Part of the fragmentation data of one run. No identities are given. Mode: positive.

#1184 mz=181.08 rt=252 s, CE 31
> 134.14[999]
> 133.18[650]
> 149.04[350]
> 135.11[219]
> 163.11[83]
> 162.08[51]
> 132.10[34]
> 161.03[20]
> 152.12[15]
> 164.08[13]
> 153.16[11]
> 121.14[10]

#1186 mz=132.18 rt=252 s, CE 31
> 86.10[999]
> 114.10[13]

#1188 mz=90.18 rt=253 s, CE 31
> 72.06[999]
> 62.10[220]
> 61.38[124]
> 58.15[49]
> 73.17[29]
> 60.44[25]

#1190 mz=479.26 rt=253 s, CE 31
> 467.66[999]
> 349.78[22]
> 251.67[19]
> 320.54[17]
> 273.49[17]
> 335.25[16]
> 305.95[15]
> 295.56[13]
> 300.17[10]
> 285.41[10]
> 291.28[10]

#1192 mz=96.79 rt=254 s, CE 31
> 69.18[999]
> 79.18[902]
> 55.17[389]
> 67.16[149]
> 97.19[94]
> 68.18[85]

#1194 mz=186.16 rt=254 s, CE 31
> 110.09[999]
> 167.06[946]
> 169.04[811]
> 168.15[425]
> 86.22[402]
> 157.12[227]
> 153.08[225]
> 112.08[212]
> 139.10[180]
> 155.06[140]
> 126.07[136]
> 123.20[122]
> 149.16[121]
> 111.21[120]
> 140.14[116]
> 154.04[111]
> 159.12[97]
> 141.06[85]
> 170.08[80]
> 125.15[77]
> 151.10[71]
> 158.16[70]
> 143.15[68]
> 142.24[48]
> 138.18[44]
> 156.15[44]
> 150.18[40]
> 116.13[35]

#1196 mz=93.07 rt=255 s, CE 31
> 75.13[999]
> 61.26[231]
> 93.17[100]
> 77.30[91]
> 74.27[80]
> 73.44[60]

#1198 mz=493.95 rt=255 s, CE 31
> 482.29[999]
> 335.13[30]
> 349.83[24]
> 221.07[23]
> 320.50[23]
> 273.45[22]
> 364.55[22]
> 305.91[22]
> 251.59[21]
> 229.58[19]
> 291.41[19]
> 295.56[18]
> 473.33[17]
> 467.63[16]
> 243.06[16]
> 452.89[15]
> 476.32[15]
> 458.63[14]
> 285.46[14]
> 300.14[13]
> 329.49[11]
> 344.25[11]

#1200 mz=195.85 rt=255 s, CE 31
> 163.99[999]
> 163.22[294]
> 177.07[129]
> 178.07[126]
> 134.17[77]
> 151.10[74]
> 135.17[52]
> 167.09[46]
> 179.03[43]
> 154.11[36]
> 133.06[35]
> 149.15[34]
> 168.09[34]
> 150.23[33]
> 137.14[27]
> 89.16[21]
> 181.45[19]
> 153.13[19]
> 136.13[19]
> 139.17[15]
> 159.18[14]
> 152.04[13]
> 164.99[12]
> 138.32[10]

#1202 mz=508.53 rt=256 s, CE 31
> 496.97[999]
> 320.50[38]
> 251.58[32]
> 221.07[30]
> 335.18[29]
> 273.63[29]
> 349.83[27]
> 305.87[23]
> 295.50[22]
> 291.15[22]
> 229.52[20]
> 329.52[18]
> 265.16[17]
> 487.94[17]
> 473.29[16]
> 243.01[16]
> 364.47[15]
> 344.02[14]
> 490.49[14]
> 314.76[14]
> 423.32[12]
> 199.18[12]
> 467.52[12]
> 358.64[12]
> 498.35[11]
> 285.43[11]
> 300.42[11]
> 379.30[10]

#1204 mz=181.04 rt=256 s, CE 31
> 134.14[999]
> 133.18[638]
> 148.94[596]
> 135.10[204]
> 163.13[102]
> 162.08[60]
> 132.30[46]
> 160.96[32]
> 152.15[18]
> 164.11[16]
> 153.12[13]

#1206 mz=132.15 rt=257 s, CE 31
> 86.14[999]
> 114.12[18]
> 113.06[17]
> 104.05[13]

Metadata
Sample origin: Rattus norvegicus
Instrument: Thermo Q Exactive Orbitrap
Study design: Study of cerebral metabolite pools in rat brain after acute cocaine injection and after withdrawal following repeated cocaine, compared with controls.
Material: brain tissue
Method: positive mode, reversed phase C18-PFP
Run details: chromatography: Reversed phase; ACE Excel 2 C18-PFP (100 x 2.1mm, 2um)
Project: Cocaine administration and withdrawal
